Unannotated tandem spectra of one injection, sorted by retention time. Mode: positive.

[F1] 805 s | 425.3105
strong (>30%): 337.2108
medium (5-30%): 279.1810 338.2643 378.2519 380.4083 405.3487 406.4008 407.4757 408.5015 423.3715

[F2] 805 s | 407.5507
strong (>30%): 360.3791
weak (<5%): 405.3528

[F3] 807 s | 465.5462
strong (>30%): 177.1783 271.2844 283.2755
medium (5-30%): 265.3128 284.3568 315.3336 377.3966 421.4311 447.3663 463.4264

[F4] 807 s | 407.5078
strong (>30%): 360.3750
medium (5-30%): 361.4319
weak (<5%): 405.4909

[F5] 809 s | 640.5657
strong (>30%): 595.4760
medium (5-30%): 205.2208 313.2903 371.3450 593.1376 596.5179 621.1650 622.7383 623.5367 630.1562

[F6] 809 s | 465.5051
strong (>30%): 133.1662 283.2490
medium (5-30%): 221.2158 265.2349 271.3142 284.3222 315.2322 377.3054 447.4235 463.5041

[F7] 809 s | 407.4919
strong (>30%): 361.4201
medium (5-30%): 362.4226 405.3431
weak (<5%): 389.3599

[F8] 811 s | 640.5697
strong (>30%): 371.3069 595.4398 596.5118
medium (5-30%): 133.1053 177.1634 205.1668 313.3379 357.3559 621.5043 623.5159

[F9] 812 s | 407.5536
strong (>30%): 360.4037
medium (5-30%): 361.3682
weak (<5%): 362.3982

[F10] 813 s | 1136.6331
strong (>30%): 326.9183 412.8376 431.1738 498.9614 517.2473 584.8829 603.2753 670.9056 757.0672 843.0509

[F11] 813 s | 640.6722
strong (>30%): 371.2952 595.4399 596.5554
medium (5-30%): 313.2885 357.2180 399.3095 597.5421 621.4991 623.4958 638.5088

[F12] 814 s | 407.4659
strong (>30%): 360.4437
weak (<5%): 362.4129

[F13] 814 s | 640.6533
strong (>30%): 595.5097 596.5558
medium (5-30%): 205.1125 313.3494 357.2134 371.2555 593.0568 621.5083 622.7859 623.5325

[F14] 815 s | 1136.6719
strong (>30%): 326.9345 412.7848 431.2572 498.8278 517.1692 584.9470 603.1867 671.0920 756.8923 842.9343

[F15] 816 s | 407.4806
strong (>30%): 360.4311
medium (5-30%): 361.4253
weak (<5%): 362.4338 405.3779

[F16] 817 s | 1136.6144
strong (>30%): 326.9683 412.9147 431.2375 498.9544 585.0578 603.2528 671.2503 672.0032 757.0590 842.9847

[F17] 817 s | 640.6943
strong (>30%): 595.5198 596.5038
medium (5-30%): 205.2263 221.1915 357.3934 371.3287 621.3469 622.3471 623.3605 638.4953

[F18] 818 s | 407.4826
strong (>30%): 360.4171
medium (5-30%): 361.3678
weak (<5%): 362.4321 405.6540

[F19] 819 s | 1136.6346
strong (>30%): 327.0443 345.1215 412.9293 498.7775 584.5348 585.2490 603.2132 671.0405 756.8892 843.0851

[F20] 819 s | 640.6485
strong (>30%): 595.5415 596.5313
medium (5-30%): 177.1771 205.1934 313.2769 357.2381 371.4125 621.4286 622.6721 623.4178

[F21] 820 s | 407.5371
strong (>30%): 361.4460
medium (5-30%): 362.4479
weak (<5%): 389.4013

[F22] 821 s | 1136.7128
strong (>30%): 327.1330 345.2655 412.8195 431.2598 498.9218 584.9448 603.2330 670.9049 756.9406 842.9449

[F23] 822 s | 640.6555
strong (>30%): 595.5085 596.4969 623.1137
medium (5-30%): 313.2025 357.2378 371.2825 592.8908 597.4229 621.5151 623.9998

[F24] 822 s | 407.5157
strong (>30%): 360.4399
medium (5-30%): 361.4354

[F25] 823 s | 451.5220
strong (>30%): 177.0910 257.2156 283.1519
medium (5-30%): 221.1625 227.2073 265.1824 284.2239 301.2168 363.3908 407.4036

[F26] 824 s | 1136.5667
strong (>30%): 241.1354 326.8768 413.0024 498.8573 517.2297 585.1385 603.3455 671.0113 757.0136 843.1970

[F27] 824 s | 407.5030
strong (>30%): 361.4021
medium (5-30%): 362.3241
weak (<5%): 363.3978 390.4534

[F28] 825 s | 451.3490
strong (>30%): 133.1247 177.2198 257.1802 283.2335
medium (5-30%): 221.2812 227.2895 265.3062 301.1212 363.2843 407.3747

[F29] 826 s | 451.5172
strong (>30%): 133.1408 177.1874 257.2566 283.2503 301.2589
medium (5-30%): 221.2471 258.2845 265.3140 363.3640 407.4669

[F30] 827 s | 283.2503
strong (>30%): 89.0890 195.2319
medium (5-30%): 178.1743 239.2856
weak (<5%): 196.1930 240.2825

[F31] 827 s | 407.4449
strong (>30%): 360.3657
medium (5-30%): 361.3631
weak (<5%): 362.3680

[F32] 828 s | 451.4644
strong (>30%): 133.1625 177.1525 257.2265 283.2483
medium (5-30%): 221.2636 258.2602 265.3251 301.2303 363.3240 407.3429

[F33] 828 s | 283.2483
strong (>30%): 89.0996 195.2272
medium (5-30%): 134.1237 178.1553 221.1819 265.2405
weak (<5%): 179.0507 266.2410

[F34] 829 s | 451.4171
strong (>30%): 133.1656 177.1936 257.2195 283.1588 301.2376
medium (5-30%): 221.2274 265.2440 284.2913 363.4326 407.4173

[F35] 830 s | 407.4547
strong (>30%): 360.3435
medium (5-30%): 361.3521

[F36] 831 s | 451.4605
strong (>30%): 133.1547 177.1358 257.1682 283.1749
medium (5-30%): 221.1593 265.2429 284.2540 301.1870 363.3939 407.3650

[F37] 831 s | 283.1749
strong (>30%): 89.0848 133.1712 177.1952
medium (5-30%): 178.1820 195.2370 221.1022 239.2919
weak (<5%): 175.1858

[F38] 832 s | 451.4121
strong (>30%): 133.1689 177.1181 257.2982 283.2509
medium (5-30%): 221.1924 265.2528 284.3289 301.2895 363.3190 407.3641

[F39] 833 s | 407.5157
strong (>30%): 360.4418
medium (5-30%): 361.3800

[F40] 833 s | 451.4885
strong (>30%): 133.1064 257.1657 283.3037
medium (5-30%): 213.1586 221.2117 265.2267 284.2862 301.1610 363.3287 407.3594

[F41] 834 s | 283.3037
strong (>30%): 133.1543
medium (5-30%): 178.2294 195.1725 221.2776 239.1573 265.3155
weak (<5%): 266.2984

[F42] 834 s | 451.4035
strong (>30%): 133.1211 177.1238 257.2103 283.1975
medium (5-30%): 221.1905 265.1682 284.2542 301.2163 363.4006 407.4349

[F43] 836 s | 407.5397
strong (>30%): 360.4215
medium (5-30%): 361.3696
weak (<5%): 405.9194

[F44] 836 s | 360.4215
strong (>30%): 343.4345
medium (5-30%): 327.6178

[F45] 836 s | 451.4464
strong (>30%): 133.0753 177.1026 257.2732 283.2833
medium (5-30%): 221.1214 265.1348 284.3266 301.2541 363.2996 407.2823

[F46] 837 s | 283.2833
strong (>30%): 133.1148 177.1982
medium (5-30%): 178.2247 195.2431 265.3031
weak (<5%): 266.2950

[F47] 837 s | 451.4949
strong (>30%): 177.1352 283.2395 301.2386
medium (5-30%): 221.2428 258.2225 265.2534 284.2900 363.3463 407.3784
weak (<5%): 213.1863

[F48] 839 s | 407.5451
strong (>30%): 360.4063
medium (5-30%): 361.4025
weak (<5%): 362.3658

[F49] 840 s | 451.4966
strong (>30%): 133.0880 177.1840 257.2730 283.2253
medium (5-30%): 221.1743 265.1248 284.1548 301.2654 363.3175 407.3753

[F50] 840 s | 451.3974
strong (>30%): 177.1297 257.2056 283.1944
medium (5-30%): 213.1040 221.1895 265.2380 284.1969 301.2164 363.3712 407.4672

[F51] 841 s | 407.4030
strong (>30%): 360.3617
medium (5-30%): 361.3678
weak (<5%): 362.4374

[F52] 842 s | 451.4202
strong (>30%): 133.1193 177.1677 257.1587 283.2422
medium (5-30%): 221.2320 227.2141 265.2773 301.1439 363.3292 407.3786

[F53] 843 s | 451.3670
strong (>30%): 133.1630 177.1403 257.1861 283.1842
medium (5-30%): 221.2001 265.3034 284.3468 301.1609 363.2855 407.4093

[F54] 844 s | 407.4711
strong (>30%): 360.3748
medium (5-30%): 361.4262
weak (<5%): 362.3728

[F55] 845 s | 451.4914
strong (>30%): 133.1114 257.2205 283.2762
medium (5-30%): 227.2869 265.2272 284.3046 301.2603 363.2389 407.3525 433.3599

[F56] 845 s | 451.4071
strong (>30%): 133.1713 177.2281 257.2486 283.1581
medium (5-30%): 221.1431 265.1163 284.1685 301.2214 363.4079 407.4639

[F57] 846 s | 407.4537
strong (>30%): 360.4337
medium (5-30%): 361.4087

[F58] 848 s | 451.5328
strong (>30%): 257.2556 283.2372 301.2140
medium (5-30%): 265.2693 284.2639 363.4237 404.4812 407.4727 433.3273 435.3615

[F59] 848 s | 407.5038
strong (>30%): 360.4011
medium (5-30%): 361.3730
weak (<5%): 362.3911

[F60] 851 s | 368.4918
strong (>30%): 333.3717
medium (5-30%): 81.0215 111.0939 171.1819 277.3069 289.1730 290.0880 299.1478 352.3413
weak (<5%): 267.7215

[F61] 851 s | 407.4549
strong (>30%): 360.4208
medium (5-30%): 361.4248
weak (<5%): 405.8921

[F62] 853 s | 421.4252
strong (>30%): 239.0994 402.3548 403.2729 404.3397 419.3850
medium (5-30%): 337.0331 353.1906 385.3973 401.3797 405.3313

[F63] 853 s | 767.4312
strong (>30%): 338.4112 384.3610
medium (5-30%): 368.4452 383.7355
weak (<5%): 406.3781 749.6605 750.9105

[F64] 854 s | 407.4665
strong (>30%): 360.4182
medium (5-30%): 361.4331
weak (<5%): 362.4375

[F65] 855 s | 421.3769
strong (>30%): 239.2673 402.4007 403.4375 419.3063
medium (5-30%): 107.0512 167.1492 361.3507 384.3524 401.2691 405.3462

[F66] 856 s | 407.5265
strong (>30%): 389.4036 405.9258
medium (5-30%): 250.1492 255.2639 377.3713 390.3282 391.2830
weak (<5%): 152.1819 348.4215 349.1774

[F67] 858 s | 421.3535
strong (>30%): 239.2486 401.3691 402.3840 419.2422
medium (5-30%): 149.1818 167.1816 361.1882 376.3807 385.2873 404.4174

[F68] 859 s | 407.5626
strong (>30%): 361.4022
medium (5-30%): 362.3223

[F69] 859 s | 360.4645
strong (>30%): 275.2179 343.2776
medium (5-30%): 325.4583

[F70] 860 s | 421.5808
strong (>30%): 239.1455 402.3586 403.4089 404.4896 419.4005
medium (5-30%): 149.0358 167.1576 353.1920 376.2925 405.4327

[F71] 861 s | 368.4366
strong (>30%): 350.4074 351.4032
weak (<5%): 139.1468 223.1891 235.0007 316.3519

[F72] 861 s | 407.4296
strong (>30%): 360.3437
medium (5-30%): 361.3885
weak (<5%): 362.4209

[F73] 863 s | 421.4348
strong (>30%): 239.1377 401.2603 402.2979 403.2524 405.3144 419.4072
medium (5-30%): 167.1342 353.3608 374.4030 404.2992

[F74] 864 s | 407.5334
strong (>30%): 360.4117
medium (5-30%): 361.4207

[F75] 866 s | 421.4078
strong (>30%): 239.1718 353.2499 402.4021 403.3206 419.3608
medium (5-30%): 207.0933 359.3700 376.3800 401.2075 404.3965

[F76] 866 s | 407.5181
strong (>30%): 360.3817
medium (5-30%): 361.3856
weak (<5%): 362.4263

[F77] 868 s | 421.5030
strong (>30%): 239.2951 402.3800 403.3977 404.4575 419.3929
medium (5-30%): 167.0386 207.0899 337.3966 361.2718 401.4720

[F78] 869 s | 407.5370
strong (>30%): 360.3347
medium (5-30%): 361.3969
weak (<5%): 362.4099

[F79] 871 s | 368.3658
strong (>30%): 125.0836 207.2433 211.2529 219.0926 221.1012 223.2316 263.3037 289.2510 334.3579 352.3833

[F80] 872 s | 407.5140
strong (>30%): 360.3681
medium (5-30%): 361.3803

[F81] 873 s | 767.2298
strong (>30%): 338.3936 384.3639
medium (5-30%): 368.4512 383.7335
weak (<5%): 382.4066 735.3082 749.5232 750.9562 765.6804

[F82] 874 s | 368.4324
strong (>30%): 351.3410
medium (5-30%): 97.0903 125.1501 166.9974 193.2294 207.2488 238.8376 315.3654 348.3222 352.3560

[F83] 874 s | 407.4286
strong (>30%): 360.3791
medium (5-30%): 361.3784
weak (<5%): 362.4098

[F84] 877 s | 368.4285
strong (>30%): 207.1411 333.3764
medium (5-30%): 139.1017 219.1384 247.1775 251.2476 263.2242 269.3057 334.3815 352.4364

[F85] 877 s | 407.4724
strong (>30%): 360.4153
medium (5-30%): 361.4331
weak (<5%): 362.4490

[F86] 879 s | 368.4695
strong (>30%): 333.3761 350.3772
medium (5-30%): 334.4109 352.3222
weak (<5%): 111.1012 165.1967 179.1718 223.2531 235.2758 299.3354

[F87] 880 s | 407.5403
strong (>30%): 360.4268
medium (5-30%): 361.3729
weak (<5%): 362.4057

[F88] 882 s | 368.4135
strong (>30%): 350.3588
weak (<5%): 111.0871 123.1389 207.1786 267.2766 299.0330 348.8273

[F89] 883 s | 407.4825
strong (>30%): 360.4001
medium (5-30%): 361.4065
weak (<5%): 362.3925

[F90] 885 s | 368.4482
strong (>30%): 350.4141 351.4050
medium (5-30%): 97.1027 352.4136
weak (<5%): 111.1177 175.1366 207.2568 221.1826 263.1168 299.1868

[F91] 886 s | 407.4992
strong (>30%): 360.2913
medium (5-30%): 361.4101

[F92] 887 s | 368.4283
strong (>30%): 350.4236
medium (5-30%): 333.3966 352.4067
weak (<5%): 299.1566

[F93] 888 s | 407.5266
strong (>30%): 360.3543
medium (5-30%): 361.4052

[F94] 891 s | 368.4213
strong (>30%): 149.1668 163.1996 175.1202 195.2452 207.1831 217.1878 221.1694 263.2287 334.3393 348.4302

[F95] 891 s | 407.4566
strong (>30%): 360.3521
medium (5-30%): 361.4157
weak (<5%): 362.4175

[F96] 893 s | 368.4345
strong (>30%): 350.3784 351.4003
weak (<5%): 179.1944 193.1708 225.1738 235.2268 263.1902 299.1691

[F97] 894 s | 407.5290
strong (>30%): 360.3843
medium (5-30%): 361.4446
weak (<5%): 362.4148

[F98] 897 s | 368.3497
strong (>30%): 350.4175 351.4348
medium (5-30%): 263.2946 352.4335
weak (<5%): 153.1882 164.9676 193.2014 225.0737 235.2173 249.2511

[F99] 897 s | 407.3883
strong (>30%): 360.3816
medium (5-30%): 361.4277
weak (<5%): 362.4232

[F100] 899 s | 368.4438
strong (>30%): 350.3741 351.2783
medium (5-30%): 315.2961 333.3835 352.4095
weak (<5%): 111.1273 167.1144 207.2115 249.2843 316.3170

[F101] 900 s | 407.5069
strong (>30%): 360.3705
medium (5-30%): 361.3963
weak (<5%): 362.4652

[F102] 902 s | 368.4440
strong (>30%): 350.4180 351.3727
medium (5-30%): 333.3451
weak (<5%): 121.1370 189.2245 193.1593 263.1574 289.1304 299.0681 352.4197

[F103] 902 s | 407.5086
strong (>30%): 360.4170

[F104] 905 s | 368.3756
strong (>30%): 333.3611 351.3602
medium (5-30%): 97.0195 111.0762 175.2284 193.1719 235.2742 245.2112 315.3047 349.8463

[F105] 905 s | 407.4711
strong (>30%): 360.4273
medium (5-30%): 361.4305
weak (<5%): 362.4816

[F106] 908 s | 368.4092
strong (>30%): 111.1398 153.1786 175.2269 179.2168 193.1167 217.2116 221.2525 237.2907 289.1534 322.1645

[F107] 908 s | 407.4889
strong (>30%): 360.4191

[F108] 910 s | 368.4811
strong (>30%): 333.4019 351.3928
medium (5-30%): 81.1165 135.1758 149.0979 219.2332
weak (<5%): 125.1508 163.1190 239.2600 334.3460

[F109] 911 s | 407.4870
strong (>30%): 360.4326
medium (5-30%): 361.4811
weak (<5%): 362.4584

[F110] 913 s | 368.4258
strong (>30%): 350.4237
medium (5-30%): 333.3898
weak (<5%): 125.0699 165.1450 221.2351 334.3935 348.9808 352.3703

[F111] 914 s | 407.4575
strong (>30%): 360.4091
medium (5-30%): 361.4377
weak (<5%): 362.4484

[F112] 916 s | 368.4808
strong (>30%): 333.4035
medium (5-30%): 124.9448 151.0823 189.2452 221.1063 249.1879 289.2903 315.3308 348.3412 352.4228

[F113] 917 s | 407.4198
strong (>30%): 360.3647
medium (5-30%): 361.3524
weak (<5%): 362.4308

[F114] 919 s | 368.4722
strong (>30%): 350.3776 351.3748
weak (<5%): 179.1705 207.2401 221.2526 235.1880 255.1758 349.3636

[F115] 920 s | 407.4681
strong (>30%): 360.3596
medium (5-30%): 361.4184
weak (<5%): 362.4974

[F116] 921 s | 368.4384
strong (>30%): 333.3918 351.3777
medium (5-30%): 125.1622 133.1773 149.1262 161.0519 193.1028 218.2026 315.3615 352.4330

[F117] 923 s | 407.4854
strong (>30%): 360.4317
medium (5-30%): 361.4371
weak (<5%): 362.4300

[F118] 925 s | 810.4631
strong (>30%): 793.2162
medium (5-30%): 431.2619 449.2357 517.1266 535.2148 603.2238 689.2868 707.2502 775.2303 794.3111

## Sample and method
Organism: Halococcoides cellulosivorans
MS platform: LTQ XL
Preparation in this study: Freeze-dried biomass extracted by modified Bligh-Dyer, redissolved in hexane:isopropanol:water, analysed by normal-phase HPLC-ion trap MS (LTQ XL).
Setting: hypersaline lake isolate
Material: archaeal biomass lipid extract
Data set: Lipidome of archaea From Hypersaline Lakes2
